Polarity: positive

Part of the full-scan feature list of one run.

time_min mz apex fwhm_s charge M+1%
5.83 579.127 1.7e2 3 - -
5.84 557.156 2.7e2 3 1 41
5.86 113.964 7.7e1 31 - -
5.93 1461.913 3.8e2 4 - -
6.05 699.185 1.4e2 4 - -
6.08 659.192 7.8e1 4 - -
6.16 689.198 1.3e2 6 1 42
6.23 342.309 1.1e2 2 - -
6.32 430.122 1.1e2 4 - -
6.33 179.142 7.3e1 4 - -
6.41 761.214 1.8e3 3 1 38
6.41 557.154 8.4e2 4 1 32
6.41 796.252 3.9e2 3 1 40
6.42 873.166 1.1e2 4 1 52
6.42 824.291 8.1e1 4 - -
6.98 158.961 1.2e2 106 - -
7.04 497.138 9.4e1 3 1 29
7.09 331.074 8.8e2 4 1 22
7.13 527.144 4.7e2 5 1 29
7.16 276.202 3.2e2 4 1 15
7.16 364.129 2.2e2 5 1 29
7.16 715.367 1.9e2 4 1 43
7.16 621.426 8.8e1 3 - -
7.16 374.284 8.5e1 3 - -
7.17 710.355 1.3e3 4 - -
7.17 711.362 9.6e2 4 1 33
7.17 293.202 8.8e2 2 - -
7.17 351.207 7.0e2 4 - -
7.17 195.134 3.6e2 4 - -
7.17 681.410 2.1e2 4 - -
7.17 294.210 2.1e2 4 - -
7.17 505.344 1.9e2 3 1 36
7.17 383.149 1.8e2 5 1 23
7.17 352.218 1.8e2 4 - -
7.17 149.131 1.4e2 4 - -
7.17 603.416 1.0e2 3 - -
7.17 266.059 1.0e2 6 - -
7.17 213.148 1.0e2 3 - -
7.17 311.220 1.0e2 4 - -
7.17 682.404 9.2e1 3 - -
